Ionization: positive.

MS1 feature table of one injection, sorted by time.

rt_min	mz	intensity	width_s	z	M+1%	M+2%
16.93	112.088	1.6e1	4	-	-	-
16.94	604.566	5.5e1	7	-	-	-
16.94	632.595	5.2e1	11	-	-	-
16.94	646.623	5.1e1	8	-	-	-
16.94	540.161	2.3e1	4	-	-	-
16.94	571.491	2.0e1	5	-	-	-
16.95	541.120	6.3e1	3	-	-	-
16.95	391.279	5.5e1	6	-	-	-
16.95	393.303	5.3e1	3	-	-	-
16.95	551.170	3.0e1	3	-	-	-
16.95	546.498	2.4e1	3	-	-	-
16.95	585.492	2.1e1	6	-	-	-
16.95	440.369	1.7e1	4	-	-	-
16.95	632.608	5.1e1	6	-	-	-
16.95	581.568	4.0e1	9	-	-	-
16.95	607.574	3.7e1	5	-	-	-
16.95	565.550	3.5e1	5	-	-	-
16.95	536.516	3.5e1	6	-	-	-
16.95	443.325	3.4e1	6	-	-	-
16.95	217.108	3.1e1	7	-	-	-
16.95	730.699	1.8e1	6	-	-	-
16.95	558.506	1.8e1	4	-	-	-
16.95	521.463	1.7e1	6	-	-	-
16.95	261.133	1.6e1	3	-	-	-
16.95	466.425	1.6e1	3	-	-	-
16.95	136.022	1.4e1	4	-	-	-
16.95	523.346	1.4e1	6	-	-	-
16.96	622.625	5.8e1	7	-	-	-
16.96	652.661	4.1e1	4	-	-	-
16.96	540.542	4.1e1	6	-	-	-
16.96	549.491	2.6e1	4	-	-	-
16.96	584.486	2.3e1	5	-	-	-
16.96	599.526	2.3e1	5	-	-	-
16.96	535.498	2.3e1	5	-	-	-
16.96	521.480	1.9e1	5	-	-	-
16.96	733.556	1.7e1	4	-	-	-
16.97	605.575	5.0e1	17	-	-	-
16.97	554.562	4.8e1	7	1	42	-
16.97	616.574	4.7e1	7	-	-	-
16.97	588.542	4.1e1	12	-	-	-
16.97	621.599	3.5e1	4	-	-	-
16.98	608.608	7.1e1	17	-	-	-
16.98	552.540	5.8e1	11	1	58	-
16.98	644.603	3.7e1	5	-	-	-
16.98	539.521	2.7e1	5	-	-	-
16.98	385.291	2.6e1	5	-	-	-
16.98	720.711	1.8e1	6	-	-	-
16.99	564.548	5.0e1	7	-	-	-
16.99	636.626	4.9e1	8	-	-	-
16.99	600.533	4.0e1	7	-	-	-
16.99	393.297	3.3e1	3	-	-	-
16.99	674.656	3.0e1	7	-	-	-
16.99	102.086	1.4e1	4	-	-	-
16.99	149.935	1.3e1	4	-	-	-
17.00	429.307	3.3e1	4	-	-	-
17.00	623.620	3.0e1	4	-	-	-
17.00	414.264	2.8e1	2	-	-	-
17.00	692.704	2.5e1	6	-	-	-
17.00	510.500	2.3e1	8	-	-	-
17.00	658.484	1.8e1	7	-	-	-
17.01	577.534	3.1e1	4	-	-	-
17.01	584.609	1.8e1	2	-	-	-
17.01	765.482	3.4e1	3	-	-	-
17.01	603.555	3.3e1	7	-	-	-
17.01	589.546	2.7e1	4	-	-	-
17.01	273.164	2.2e1	5	-	-	-
17.02	719.551	2.0e1	4	-	-	-
17.03	175.147	3.7e1	5	-	-	-
17.03	588.530	3.2e1	2	-	-	-
17.03	705.537	3.0e1	4	-	-	-
17.03	707.484	2.8e1	4	-	-	-
17.03	691.505	1.9e1	3	-	-	-
17.03	701.611	1.6e1	3	-	-	-
17.04	587.516	3.5e1	9	-	-	-
17.04	209.155	3.3e1	6	-	-	-
17.04	173.133	2.6e1	4	-	-	-
17.04	664.451	1.7e1	6	-	-	-
17.04	730.696	1.1e1	3	-	-	-
17.05	392.311	5.9e1	2	-	-	-
17.05	376.317	5.3e1	4	-	-	-
17.05	211.168	4.5e1	4	-	-	-
17.05	336.328	4.3e1	3	-	-	-
17.05	198.187	4.1e1	3	-	-	-
17.05	975.551	3.2e1	5	-	-	-
17.05	545.470	2.9e1	5	-	-	-
17.05	597.493	2.4e1	2	-	-	-
17.06	384.349	3.8e1	3	-	-	-
17.06	660.642	3.7e1	6	-	-	-
17.06	686.430	3.6e1	5	-	-	-
17.06	422.293	3.1e1	4	-	-	-
17.06	649.650	7.0e1	4	-	-	-
17.06	685.437	6.1e1	4	1	63	-
17.06	193.158	5.1e1	5	-	-	-
17.06	622.626	5.1e1	4	-	-	-
17.06	340.027	4.3e1	3	-	-	-
17.06	623.501	1.8e1	4	-	-	-
17.07	619.433	3.9e1	5	-	-	-
17.07	542.566	1.5e1	5	-	-	-
17.08	548.512	3.6e1	6	-	-	-
17.08	629.557	2.7e1	4	-	-	-
17.08	575.415	2.4e1	4	-	-	-
17.08	597.618	1.8e1	3	-	-	-
17.09	933.520	4.7e1	8	-	-	-
17.09	652.659	4.1e1	3	-	-	-
17.09	647.609	3.9e1	5	-	-	-
17.09	445.309	3.5e1	3	-	-	-
17.09	893.492	3.1e1	11	-	-	-
17.10	590.556	5.7e1	9	-	-	-
17.10	603.540	4.1e1	4	-	-	-
17.10	569.578	2.6e1	4	-	-	-
17.10	112.090	2.3e1	5	-	-	-
17.10	452.400	2.2e1	5	-	-	-
17.10	103.958	2.1e1	17	-	-	-
17.10	411.356	1.4e1	3	-	-	-
17.11	578.557	7.3e1	7	-	-	-
17.11	582.582	5.3e1	6	-	-	-
17.11	658.619	4.4e1	4	1	56	-
17.11	536.508	4.1e1	4	-	-	-
17.11	700.653	3.2e1	7	-	-	-
17.11	651.654	3.0e1	6	-	-	-
17.11	485.367	2.2e1	4	-	-	-
17.12	607.591	5.3e1	8	-	-	-
17.12	562.531	4.4e1	2	-	-	-
17.12	524.508	4.3e1	6	-	-	-
17.12	672.623	4.1e1	5	-	-	-
17.12	934.514	2.7e1	6	-	-	-
17.12	853.453	2.3e1	3	-	-	-
17.12	480.437	2.0e1	3	-	-	-
17.12	410.354	1.7e1	5	-	-	-
17.12	226.958	1.6e1	4	-	-	-
17.12	683.642	1.6e1	5	-	-	-
17.12	415.291	1.6e1	5	-	-	-
17.12	182.189	5.5e1	20	-	-	-
17.12	554.565	4.6e1	6	-	-	-
17.12	670.636	2.7e1	4	-	-	-
17.12	466.429	1.5e1	4	-	-	-
17.12	261.139	1.5e1	4	-	-	-
17.13	630.596	5.1e1	6	-	-	-
17.13	554.555	5.0e1	4	1	37	-
17.13	647.626	3.3e1	7	-	-	-
17.13	629.571	3.2e1	3	-	-	-
17.13	615.552	2.2e1	5	-	-	-
17.13	129.987	2.1e1	6	-	-	-
17.13	928.571	1.6e1	5	-	-	-
17.14	567.562	4.5e1	11	-	-	-
17.14	565.546	4.4e1	7	-	-	-
17.14	603.554	4.2e1	5	-	-	-
17.14	391.286	3.4e1	7	-	-	-
17.14	429.310	3.3e1	6	-	-	-
17.14	570.596	2.6e1	4	-	-	-
17.14	627.556	2.4e1	5	-	-	-
17.14	645.617	2.4e1	4	-	-	-
17.14	718.718	2.2e1	13	-	-	-
17.14	541.558	1.9e1	4	-	-	-
17.15	399.310	4.2e1	6	-	-	-
17.15	631.582	4.0e1	5	-	-	-
17.15	534.493	3.8e1	9	-	-	-
17.15	112.086	2.3e1	13	-	-	-
17.16	609.597	4.8e1	5	-	-	-
17.16	217.101	2.8e1	6	-	-	-
17.16	653.664	2.8e1	5	-	-	-
17.16	506.470	2.4e1	3	-	-	-
17.16	557.458	2.3e1	6	-	-	-
17.16	934.525	2.1e1	3	-	-	-
17.16	393.305	1.8e1	6	-	-	-
17.17	674.639	4.3e1	4	-	-	-
17.17	522.487	4.0e1	4	-	-	-
17.17	547.487	3.4e1	6	-	-	-
17.17	496.467	3.2e1	7	-	-	-
17.17	721.551	2.7e1	3	-	-	-
17.17	341.264	2.3e1	3	-	-	-
17.17	380.338	1.8e1	4	-	-	-
17.17	514.535	1.7e1	9	-	-	-
17.17	576.542	6.4e1	12	-	-	-
17.17	662.641	5.6e1	10	-	-	-
17.17	664.662	5.4e1	13	-	-	-
17.17	579.553	4.8e1	9	-	-	-
17.17	668.639	2.8e1	4	-	-	-
17.17	507.473	1.6e1	6	-	-	-
17.17	124.086	1.4e1	8	-	-	-
17.18	552.539	6.8e1	16	-	-	-
17.18	616.577	4.7e1	4	-	-	-
17.18	146.983	3.5e1	14	-	-	-
17.18	508.474	3.5e1	11	-	-	-
17.18	572.507	3.0e1	4	-	-	-
17.18	545.476	2.9e1	4	-	-	-
17.18	511.495	2.4e1	5	-	-	-
17.18	473.349	2.0e1	4	-	-	-
17.19	562.530	6.6e1	9	-	-	-
17.19	554.552	6.2e1	6	-	-	-
17.19	602.554	5.6e1	10	-	-	-
17.19	581.568	4.7e1	4	-	-	-
17.19	631.569	4.3e1	4	-	-	-
17.19	680.686	4.2e1	5	-	-	-
17.19	586.524	3.7e1	4	-	-	-
17.19	712.635	2.9e1	4	-	-	-
17.19	484.486	1.4e1	4	-	-	-
17.20	662.652	6.7e1	6	-	-	-
17.20	636.639	6.1e1	7	-	-	-
17.20	624.642	5.9e1	7	-	-	-
17.20	644.608	4.5e1	4	-	-	-
17.20	692.694	4.3e1	8	-	-	-
17.20	659.607	3.1e1	5	-	-	-
17.20	708.500	2.6e1	3	-	-	-
17.20	575.402	2.4e1	4	-	-	-
17.20	693.683	2.3e1	4	-	-	-
17.20	720.721	2.3e1	6	-	-	-
17.20	544.475	2.3e1	6	-	-	-
17.20	465.398	1.4e1	4	-	-	-
17.21	638.634	5.8e1	5	-	-	-
17.21	538.518	5.4e1	7	-	-	-
17.21	565.531	4.5e1	5	-	-	-
17.21	537.502	3.7e1	8	-	-	-
17.21	656.608	3.4e1	4	-	-	-
17.21	584.600	2.6e1	5	-	-	-
17.21	518.461	2.1e1	4	-	-	-
17.21	527.538	1.5e1	4	-	-	-
17.21	136.022	1.2e1	10	-	-	-
17.22	574.521	5.0e1	12	-	-	-
17.22	443.331	4.4e1	11	-	-	-
17.22	563.515	4.2e1	5	-	-	-
17.22	705.540	2.6e1	4	-	-	-
17.23	590.554	6.7e1	12	-	-	-
17.23	621.605	5.4e1	5	-	-	-
17.23	540.540	5.3e1	15	-	-	-
17.23	419.312	5.0e1	7	-	-	-
17.23	573.511	3.5e1	6	-	-	-
17.23	663.650	3.4e1	5	-	-	-
17.23	691.684	2.6e1	5	-	-	-
17.23	265.969	2.1e1	7	-	-	-
17.23	111.017	1.1e1	4	-	-	-
17.23	441.302	5.1e1	9	-	-	-
17.23	591.548	4.4e1	5	-	-	-
17.23	385.289	3.5e1	4	-	-	-
17.23	663.666	2.9e1	6	-	-	-
17.23	217.109	2.7e1	4	-	-	-
17.23	570.599	2.7e1	6	-	-	-
17.24	604.568	6.7e1	12	-	-	-
17.24	619.591	5.1e1	6	-	-	-
17.24	674.649	4.9e1	7	-	-	-
17.24	560.514	4.2e1	11	-	-	-
17.24	686.647	4.1e1	5	-	-	-
17.24	313.235	3.4e1	4	-	-	-
17.24	226.952	2.7e1	2	-	-	-
17.24	719.543	2.6e1	4	-	-	-
17.24	355.283	2.6e1	5	-	-	-
17.24	380.326	2.4e1	5	-	-	-
17.25	650.648	7.0e1	11	-	-	-
17.25	660.630	6.1e1	10	1	45	-
17.25	538.530	5.2e1	6	-	-	-
17.25	678.684	4.2e1	5	-	-	-
17.25	635.614	4.1e1	6	-	-	-
17.25	561.494	3.8e1	8	-	-	-
17.25	522.492	3.7e1	11	-	-	-
17.25	716.686	3.1e1	7	-	-	-
17.25	429.308	2.9e1	3	-	-	-
17.25	494.456	2.8e1	9	-	-	-
17.25	523.508	2.2e1	4	-	-	-
17.25	740.685	2.0e1	5	-	-	-
17.25	507.455	2.0e1	5	-	-	-
17.26	632.600	7.1e1	7	-	-	-
17.26	574.535	4.4e1	7	-	-	-
17.26	553.530	3.9e1	4	-	-	-
17.26	273.168	2.7e1	13	-	-	-
17.26	718.709	2.6e1	5	-	-	-
17.26	158.963	1.9e1	3	-	-	-
17.27	550.518	5.8e1	7	-	-	-
17.27	658.611	4.9e1	5	-	-	-
17.27	607.593	4.4e1	6	-	-	-
17.27	603.561	4.2e1	9	-	-	-
17.27	419.318	4.2e1	11	-	-	-
17.27	549.499	3.6e1	5	-	-	-
17.27	421.329	3.0e1	6	-	-	-
17.27	525.504	2.6e1	11	-	-	-
17.27	577.375	1.5e1	4	-	-	-
17.27	572.416	1.3e1	5	-	-	-
17.28	676.665	5.5e1	7	-	-	-
17.28	680.693	3.6e1	5	-	-	-
17.28	561.507	3.5e1	5	-	-	-
17.28	103.958	2.9e1	12	-	-	-
17.28	730.707	2.2e1	6	-	-	-
17.28	505.452	1.6e1	6	-	-	-
17.28	124.086	1.2e1	7	-	-	-
17.28	578.563	7.2e1	9	-	-	-
17.28	182.188	4.8e1	10	-	-	-
17.28	559.495	2.2e1	4	-	-	-
17.28	731.722	2.0e1	4	-	-	-
17.28	669.589	1.6e1	4	-	-	-
17.29	445.312	3.3e1	4	-	-	-
17.29	621.425	2.4e1	3	-	-	-
17.29	394.337	2.1e1	8	-	-	-
17.29	488.359	1.8e1	5	-	-	-
17.29	105.958	1.4e1	3	-	-	-
17.30	662.636	6.2e1	5	-	-	-
17.30	265.964	2.8e1	9	-	-	-
17.31	601.529	4.5e1	14	-	-	-
17.31	844.629	3.6e1	4	-	-	-
17.31	595.585	3.6e1	4	-	-	-
17.31	1347.885	3.3e1	2	-	-	-
17.31	513.405	2.1e1	3	-	-	-
17.31	424.357	1.7e1	7	-	-	-
17.32	357.258	5.1e1	13	-	-	-
17.32	845.636	3.2e1	8	-	-	-
17.32	545.469	2.8e1	9	-	-	-
17.32	774.530	2.5e1	3	-	-	-
17.32	569.477	2.0e1	3	-	-	-
17.33	536.503	4.6e1	4	-	-	-
17.33	548.517	4.4e1	4	-	-	-
17.33	549.509	3.4e1	11	-	-	-
17.33	571.457	3.4e1	3	-	-	-
17.33	526.419	1.9e1	3	-	-	-
17.33	494.453	1.9e1	5	-	-	-
17.34	616.565	6.1e1	16	-	-	-
17.34	540.550	5.1e1	5	-	-	-
17.34	546.496	3.3e1	8	-	-	-
17.34	371.278	3.0e1	3	-	-	-
17.34	1357.926	2.3e1	4	-	-	-
17.34	702.411	5.1e1	4	-	-	-
17.34	638.656	4.6e1	4	-	-	-
17.34	640.555	3.6e1	3	-	-	-
17.34	589.537	3.6e1	6	-	-	-
17.34	539.531	2.6e1	4	-	-	-
17.34	1356.956	2.3e1	4	-	-	-
17.34	498.495	2.2e1	5	-	-	-
17.34	466.433	2.0e1	6	-	-	-
17.34	358.266	1.4e1	7	-	-	-
17.35	576.535	5.6e1	5	-	-	-
17.35	573.499	3.3e1	3	-	-	-
17.35	391.278	2.0e1	8	-	-	-
17.36	672.635	4.0e1	7	-	-	-
17.36	690.691	3.7e1	6	-	-	-
17.36	102.091	1.8e1	10	-	-	-
17.37	674.649	4.9e1	4	-	-	-
17.37	656.610	3.4e1	5	-	-	-
17.38	618.585	7.2e1	20	-	-	-
17.38	646.611	7.1e1	14	-	-	-
17.38	591.547	4.6e1	3	-	-	-
17.38	633.614	4.3e1	7	-	-	-
17.38	595.603	3.8e1	4	-	-	-
17.38	146.984	3.4e1	6	-	-	-
17.38	629.580	3.3e1	6	-	-	-
17.38	621.419	3.2e1	8	-	-	-
17.38	304.975	1.5e1	4	-	-	-
17.39	582.592	6.1e1	13	-	-	-
17.39	536.514	4.9e1	12	-	-	-
17.39	562.521	4.9e1	4	-	-	-
17.39	615.526	4.2e1	4	-	-	-
17.39	512.511	3.8e1	9	-	-	-
17.39	643.580	2.9e1	6	-	-	-
17.39	706.489	2.3e1	3	-	-	-
17.39	514.525	1.6e1	3	-	-	-
17.39	960.568	1.5e1	5	-	-	-
17.39	401.289	5.1e1	17	-	-	-
17.39	572.514	3.1e1	6	-	-	-
17.39	718.706	2.5e1	4	-	-	-
17.39	689.662	2.4e1	4	-	-	-
17.39	542.567	2.1e1	5	-	-	-
17.39	393.307	1.6e1	4	-	-	-
17.40	538.522	6.0e1	9	-	-	-
17.40	588.536	4.9e1	12	-	-	-
17.40	526.531	3.7e1	4	-	-	-
17.40	700.646	3.7e1	4	-	-	-
17.40	525.514	3.4e1	4	-	-	-
17.40	520.481	3.3e1	4	-	-	-
17.40	429.309	3.1e1	6	-	-	-
17.40	732.742	2.0e1	2	-	-	-
17.40	424.362	1.8e1	6	-	-	-
17.41	576.542	5.7e1	10	-	-	-
17.41	605.576	5.3e1	5	-	-	-
17.41	644.606	5.0e1	11	-	-	-
17.41	678.678	4.2e1	5	-	-	-
17.41	443.331	3.7e1	2	-	-	-
17.41	704.692	3.5e1	5	-	-	-
17.42	540.541	6.0e1	4	-	-	-
17.42	554.559	5.3e1	13	-	-	-
17.42	602.559	5.2e1	9	-	-	-
17.42	607.582	4.8e1	7	-	-	-
17.42	357.263	4.7e1	16	-	-	-
17.42	556.568	2.7e1	6	-	-	-
17.42	557.469	2.5e1	6	-	-	-
17.42	635.454	1.8e1	4	-	-	-
17.42	544.489	1.6e1	3	-	-	-
17.43	632.601	7.3e1	27	-	-	-
17.43	634.622	7.3e1	3	-	-	-
17.43	590.552	6.0e1	3	-	-	-
17.43	526.524	4.6e1	6	-	-	-
17.43	565.539	4.4e1	7	-	-	-
17.43	589.530	4.2e1	5	-	-	-
17.43	510.497	3.5e1	8	-	-	-
17.43	627.560	3.0e1	6	-	-	-
17.43	484.375	2.0e1	6	-	-	-
17.44	603.538	4.6e1	4	-	-	-
17.44	649.628	4.4e1	11	-	-	-
17.44	441.306	3.1e1	7	-	-	-
17.44	653.665	2.9e1	9	-	-	-
17.44	657.607	2.7e1	5	-	-	-
17.44	129.990	2.6e1	15	-	-	-
17.44	494.466	2.1e1	5	-	-	-
17.44	509.478	2.0e1	3	-	-	-
17.44	959.561	1.9e1	4	-	-	-
